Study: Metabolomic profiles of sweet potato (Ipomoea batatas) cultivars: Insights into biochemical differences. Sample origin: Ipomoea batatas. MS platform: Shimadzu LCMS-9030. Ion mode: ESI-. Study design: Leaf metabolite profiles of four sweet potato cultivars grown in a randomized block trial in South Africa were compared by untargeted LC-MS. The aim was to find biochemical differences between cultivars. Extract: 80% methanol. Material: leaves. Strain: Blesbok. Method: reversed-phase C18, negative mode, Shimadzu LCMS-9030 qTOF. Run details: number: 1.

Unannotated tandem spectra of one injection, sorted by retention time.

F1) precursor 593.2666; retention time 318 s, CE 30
121.0304,31.8  209.0463,55.4  225.0068,27.8  593.2645,100.0

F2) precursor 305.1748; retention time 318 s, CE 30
109.0656,100.0

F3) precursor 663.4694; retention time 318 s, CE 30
617.4648,100.0

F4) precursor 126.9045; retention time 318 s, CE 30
126.9060,100.0

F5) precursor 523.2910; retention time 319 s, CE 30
161.0245,100.0  431.1635,25.9  431.2413,73.6  449.2568,34.4  523.2916,49.8

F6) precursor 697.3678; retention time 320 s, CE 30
551.3075,19.6  697.3671,100.0

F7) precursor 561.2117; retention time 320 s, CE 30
161.0241,31.2  293.1753,26.2  325.2039,100.0

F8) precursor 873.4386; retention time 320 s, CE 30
117.0598,5.6  873.4321,100.0

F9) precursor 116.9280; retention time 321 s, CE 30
103.1390,100.0

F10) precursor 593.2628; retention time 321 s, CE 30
164.9858,4.7  225.0092,11.6  299.0430,3.9  593.2643,100.0

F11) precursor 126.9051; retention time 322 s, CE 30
126.9041,100.0

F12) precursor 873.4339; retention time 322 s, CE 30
620.3118,21.6  873.4370,100.0

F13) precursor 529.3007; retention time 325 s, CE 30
172.2090,100.0

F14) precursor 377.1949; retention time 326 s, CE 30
197.1181,100.0  373.2066,42.5

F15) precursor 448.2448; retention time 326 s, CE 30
161.0242,100.0  162.0271,29.2  430.2281,23.3

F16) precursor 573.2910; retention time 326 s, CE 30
291.1964,100.0  365.3593,30.4  413.2346,53.9  505.2837,64.2

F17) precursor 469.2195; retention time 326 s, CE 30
173.4897,49.0  469.2212,100.0

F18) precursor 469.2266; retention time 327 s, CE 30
161.0236,100.0

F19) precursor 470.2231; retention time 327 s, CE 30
390.2686,100.0

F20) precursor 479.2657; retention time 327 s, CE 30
161.0249,100.0  285.2097,34.2  447.2377,52.3

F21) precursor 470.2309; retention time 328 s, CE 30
164.0717,87.6  262.3900,19.7  290.1843,22.1  390.2630,100.0

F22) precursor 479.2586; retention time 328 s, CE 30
161.0250,100.0  175.1152,8.3  447.2361,27.5  447.2494,10.5

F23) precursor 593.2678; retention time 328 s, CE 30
225.0099,12.6  593.2632,100.0

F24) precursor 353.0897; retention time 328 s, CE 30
191.0559,100.0

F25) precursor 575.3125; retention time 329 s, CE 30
235.1710,13.5  253.0961,21.2  293.2126,100.0

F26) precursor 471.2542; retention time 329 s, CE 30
135.0443,64.8  161.0240,100.0

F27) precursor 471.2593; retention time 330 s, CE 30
161.0260,100.0  389.2911,38.5

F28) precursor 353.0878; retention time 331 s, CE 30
191.0552,100.0

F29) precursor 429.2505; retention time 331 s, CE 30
328.6455,100.0

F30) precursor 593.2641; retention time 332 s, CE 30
593.2650,100.0
